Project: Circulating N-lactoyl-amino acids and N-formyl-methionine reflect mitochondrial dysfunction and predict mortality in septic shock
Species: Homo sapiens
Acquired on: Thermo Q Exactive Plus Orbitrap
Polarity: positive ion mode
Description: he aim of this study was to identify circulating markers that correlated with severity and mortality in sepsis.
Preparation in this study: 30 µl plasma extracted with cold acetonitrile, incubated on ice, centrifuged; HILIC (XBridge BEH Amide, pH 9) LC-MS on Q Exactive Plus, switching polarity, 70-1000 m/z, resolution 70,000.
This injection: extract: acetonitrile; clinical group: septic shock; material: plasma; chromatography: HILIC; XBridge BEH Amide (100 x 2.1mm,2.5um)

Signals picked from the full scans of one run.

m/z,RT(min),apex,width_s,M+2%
209.125,5.65,1.8e8,7,7
200.068,5.65,1.7e7,6,7
76.076,5.65,8.4e6,7,-
140.995,5.65,7.5e6,6,8
379.286,5.65,4.8e6,5,-
203.087,5.65,2.4e6,6,9
208.118,5.65,1.8e6,6,-
195.977,5.67,4.8e6,7,14
120.066,5.69,7.6e6,7,-
102.055,5.69,1.8e6,6,-
171.169,5.71,2.0e8,6,1
204.123,5.71,3.6e7,5,-
162.112,5.71,2.9e7,6,-
151.144,5.71,9.0e6,4,-
165.131,5.71,4.1e6,6,-
170.163,5.71,1.8e6,6,-
317.056,5.71,1.5e6,6,-
153.158,5.73,3.6e7,5,-
160.901,5.73,1.4e7,5,-
218.943,5.73,6.3e6,4,-
122.071,5.73,3.5e6,5,-
129.066,5.73,3.2e6,6,-
78.956,5.73,2.9e6,5,-
144.102,5.73,1.8e6,5,-
144.927,5.74,1.6e7,3,-
265.112,5.74,1.2e7,5,-
191.114,5.74,1.1e7,5,7
120.966,5.74,1.0e7,6,-
193.151,5.74,7.7e6,6,-
242.962,5.74,4.3e6,6,-
164.029,5.74,2.4e6,6,-
98.058,5.74,1.8e6,5,-
78.046,5.74,1.5e6,5,-
284.972,5.76,2.5e7,7,7
202.969,5.76,1.3e7,6,7
120.003,5.76,1.1e7,6,-
122.010,5.76,1.0e7,6,-
366.975,5.76,6.9e6,8,7
308.933,5.76,3.4e6,6,-
175.140,5.76,2.8e6,5,-
275.154,5.76,1.6e6,6,-
390.936,5.76,1.5e6,8,-
284.009,5.78,5.8e6,6,-
286.016,5.78,5.2e6,6,-
448.978,5.78,4.6e6,8,7
448.015,5.78,1.5e6,6,-
450.022,5.78,1.4e6,6,-
146.019,5.80,1.3e7,32,-
254.983,5.80,2.9e6,31,-
530.981,5.80,2.5e6,8,-
263.074,5.80,1.5e6,7,-
268.998,5.82,4.0e8,32,-
104.992,5.82,3.3e8,14,-
186.995,5.82,2.0e8,32,-
351.001,5.82,1.1e8,30,2
433.004,5.82,8.4e7,18,2
515.007,5.82,5.3e7,17,3
597.010,5.82,2.8e7,14,4
679.013,5.82,1.8e7,13,5
761.016,5.82,1.0e7,11,5
784.977,5.82,7.2e6,15,-
843.019,5.82,5.9e6,10,6
567.989,5.82,5.4e6,9,-
866.980,5.82,4.0e6,15,-
608.991,5.82,3.3e6,13,-
579.970,5.82,3.1e6,18,-
649.992,5.82,2.9e6,9,-
925.022,5.82,2.8e6,10,-
948.984,5.82,2.5e6,9,-
661.973,5.82,2.4e6,9,-
690.994,5.82,2.1e6,10,-
188.999,5.82,1.7e6,32,-
743.976,5.82,1.6e6,14,-
106.996,5.82,1.6e6,32,-
568.491,5.82,1.5e6,14,-
526.988,5.84,4.2e6,13,-
381.079,5.84,1.4e6,5,-
268.987,5.86,3.6e6,18,-
268.983,5.86,3.1e6,31,-
186.988,5.86,1.8e6,31,-
731.995,5.86,1.7e6,8,-
186.987,5.86,1.5e6,24,-
187.999,5.88,8.5e6,32,-
229.155,5.88,2.2e6,7,-
251.137,5.88,1.5e6,6,-
191.040,5.90,6.9e7,6,1
169.058,5.90,4.1e7,6,-
147.076,5.90,2.5e7,7,-
130.050,5.90,2.0e7,6,-
355.046,5.90,1.8e7,6,1
273.043,5.90,1.8e7,6,-
437.049,5.90,1.0e7,6,2
519.052,5.90,8.5e6,6,3
601.055,5.90,7.1e6,6,3
295.025,5.90,5.1e6,6,-
151.048,5.90,4.9e6,7,-
683.058,5.90,3.5e6,6,-
379.007,5.90,3.5e6,6,-
461.010,5.90,2.8e6,6,-
625.016,5.90,2.3e6,6,-
765.061,5.90,2.2e6,6,-
441.094,5.90,2.2e6,6,-
707.019,5.90,2.0e6,6,-
605.100,5.90,1.6e6,6,-
687.103,5.90,1.6e6,6,-
269.011,5.90,1.6e6,26,-
523.097,5.90,1.6e6,6,-
359.091,5.90,1.5e6,5,-
84.044,5.92,3.7e6,7,-
213.022,5.92,3.4e6,7,-
152.032,5.92,3.3e6,6,-
543.013,5.92,1.9e6,6,-
105.996,5.94,7.1e6,6,-
178.059,5.94,5.4e6,8,-
156.077,5.94,4.7e6,9,-
200.041,5.96,5.2e6,9,-
153.024,5.97,6.3e6,8,-
150.014,5.97,3.2e6,8,-
317.030,5.97,2.2e6,8,-
177.025,6.01,3.3e6,7,-
104.107,6.01,1.8e6,6,-
146.118,6.03,4.7e6,7,-
168.099,6.03,1.7e6,7,-
105.996,6.05,6.3e6,5,-
144.985,6.05,3.9e6,5,-
239.014,6.05,2.5e6,6,-
104.997,6.05,1.8e6,12,-
365.105,6.11,1.5e8,9,3
381.079,6.11,1.9e7,8,6
360.150,6.11,1.2e7,7,3
447.108,6.11,1.1e7,9,4
387.087,6.11,8.6e6,8,-
325.113,6.11,3.3e6,7,-
145.049,6.11,2.5e6,8,-
198.085,6.11,2.0e6,6,-
127.039,6.11,1.7e6,8,-
220.067,6.11,1.6e6,7,-
469.090,6.13,4.0e6,9,3
529.111,6.13,2.5e6,8,-
160.133,6.13,2.4e6,7,-
551.093,6.13,2.3e6,9,-
163.060,6.13,1.7e6,7,-
579.970,6.20,3.3e6,7,-
497.967,6.20,2.8e6,8,-
661.973,6.20,2.1e6,7,-
649.992,6.20,2.0e6,6,-
472.997,6.20,1.8e6,31,-
690.994,6.20,1.5e6,7,-
890.942,6.20,1.4e6,8,-
104.992,6.22,3.1e8,18,-
292.959,6.22,5.2e7,31,2
226.988,6.22,5.1e7,32,-
374.962,6.22,2.7e7,31,2
538.968,6.22,2.3e7,8,3
456.965,6.22,2.1e7,30,3
620.971,6.22,1.5e7,8,3
679.013,6.22,1.4e7,7,-
702.974,6.22,1.0e7,7,4
761.016,6.22,8.2e6,7,6
784.977,6.22,7.0e6,7,-
332.952,6.22,5.3e6,32,-
271.002,6.22,5.2e6,30,-
843.019,6.22,4.9e6,7,-
526.988,6.22,4.7e6,7,-
567.989,6.22,4.5e6,7,-
144.985,6.22,4.3e6,13,-
644.932,6.22,4.3e6,9,-
866.980,6.22,4.2e6,7,-
562.929,6.22,3.6e6,22,-
480.927,6.22,3.5e6,21,-
726.935,6.22,3.3e6,9,-
808.938,6.22,3.3e6,8,-
496.958,6.22,3.0e6,30,-
608.990,6.22,2.8e6,7,-
414.955,6.22,2.7e6,22,-
509.947,6.22,2.4e6,9,-
925.022,6.22,2.3e6,6,12
591.950,6.22,2.3e6,7,-
673.954,6.22,2.3e6,6,-
948.984,6.22,2.1e6,7,-
550.949,6.22,2.1e6,9,-
516.986,6.22,2.1e6,31,-
632.952,6.22,1.7e6,8,-
390.994,6.22,1.7e6,31,-
743.975,6.22,1.7e6,7,-
578.961,6.22,1.6e6,22,-
755.956,6.22,1.5e6,7,-
186.988,6.22,1.5e6,8,-
458.945,6.22,1.5e6,20,-
376.941,6.22,1.5e6,32,-
714.955,6.22,1.4e6,7,-
540.948,6.22,1.4e6,9,-
128.953,6.24,1.2e8,33,1
398.924,6.24,3.2e6,22,-
250.949,6.26,1.1e7,31,-
316.921,6.26,3.8e6,21,-
210.956,6.26,2.9e6,26,-
281.106,6.28,8.4e6,5,4
265.112,6.28,4.3e6,6,-
234.918,6.28,4.1e6,6,-
168.946,6.28,2.5e6,6,-
144.048,6.28,2.3e6,5,-
274.910,6.28,1.9e6,5,-
178.059,6.30,3.9e6,14,-
203.052,6.30,1.8e6,7,-
365.105,6.32,7.1e7,7,3
337.049,6.32,2.1e7,6,12
359.031,6.32,8.7e6,6,12
381.013,6.32,3.6e6,7,13
264.119,6.32,1.6e6,6,-
169.058,6.32,1.6e6,10,-
315.067,6.34,5.1e7,6,13
156.077,6.36,1.4e7,7,-
170.092,6.36,2.2e6,7,2
293.098,6.36,1.8e6,7,-
147.076,6.38,4.1e6,21,-
130.050,6.38,3.2e6,22,-
508.172,6.40,3.1e6,7,4
110.071,6.40,2.5e6,21,-
189.123,6.46,7.8e6,6,-
235.092,6.46,4.9e6,10,2
377.145,6.46,1.9e6,15,-
481.153,6.48,3.9e6,15,4
425.126,6.52,9.2e6,6,3
276.119,6.52,2.7e6,6,-
441.100,6.52,1.9e6,6,7
229.118,6.56,2.2e7,7,1
118.086,6.56,1.4e6,21,-
337.061,6.63,1.6e6,4,-
315.080,6.65,2.2e8,16,2
189.087,6.65,2.0e7,7,-
187.071,6.65,6.5e6,6,-
131.081,6.65,3.7e6,5,-
129.066,6.65,2.1e6,8,-
159.076,6.65,1.4e6,5,-
235.092,6.67,2.1e7,12,1
102.055,6.67,3.0e6,8,-
293.098,6.70,1.4e9,7,2
623.135,6.70,2.6e7,6,6
160.060,6.70,2.3e7,7,-
132.065,6.70,8.7e6,7,-
247.092,6.70,4.9e6,9,-
915.226,6.70,2.0e6,6,10
953.172,6.70,1.9e6,6,-
114.055,6.70,1.5e6,7,-
351.150,6.70,1.5e6,8,-
186.539,6.70,1.4e6,6,-
331.045,6.72,1.7e8,7,2
661.082,6.72,1.4e7,6,6
372.071,6.72,1.1e7,7,-
335.038,6.72,3.7e6,7,-
353.026,6.72,3.3e6,10,-
496.063,6.72,3.1e6,5,-
391.065,6.72,2.2e6,8,-
331.053,6.82,9.4e6,9,-
147.076,6.90,3.3e6,27,-
130.050,6.90,2.5e6,27,-
131.118,6.90,2.0e6,8,-
337.171,6.92,3.3e6,6,-
343.192,6.92,1.9e6,6,-
295.150,6.96,1.5e6,9,-
156.077,7.00,6.6e6,11,-
309.166,7.04,2.2e6,9,2
156.077,7.08,5.5e6,17,-
527.158,7.13,1.9e6,9,5
203.150,7.56,5.5e7,12,-
128.954,7.58,1.9e6,50,-
128.954,7.80,1.8e6,7,-
189.135,7.97,2.8e6,13,-
128.953,7.97,1.6e6,12,-
116.071,8.08,4.7e6,9,-
205.155,8.08,2.0e6,14,-
175.119,8.10,9.8e7,16,-
84.081,8.10,2.8e6,4,-
130.097,8.10,2.3e6,7,-
246.181,8.10,1.9e6,7,-
176.116,8.10,1.5e6,16,2
161.128,8.16,7.4e6,12,1
116.071,8.16,5.6e6,28,1
133.097,8.16,5.1e6,33,1
191.077,8.16,2.3e6,19,-
102.091,8.16,2.1e6,16,-
147.113,8.18,5.0e7,16,-
130.086,8.18,2.5e7,16,-
148.116,8.18,3.3e6,16,-
84.081,8.20,7.8e6,15,-
189.160,8.22,2.1e7,10,-
169.095,8.22,2.8e6,16,-
87.092,8.26,1.5e6,14,-
84.081,8.37,3.3e6,9,-
175.144,8.54,7.6e6,5,-
156.077,8.84,1.4e6,21,-
346.009,9.10,2.6e6,69,-
315.080,9.29,6.9e6,82,-
256.300,14.73,4.1e6,9,1
130.159,15.08,2.2e6,5,-
82.052,15.46,2.5e7,4,-
83.060,15.46,8.1e6,4,-
101.071,15.46,7.8e6,4,-
125.084,15.46,6.2e6,4,-
112.051,15.46,3.9e6,5,-
103.087,15.46,2.4e6,4,-
87.092,15.46,2.2e6,4,-
163.098,15.48,2.9e6,5,-
107.060,15.48,1.7e6,4,-
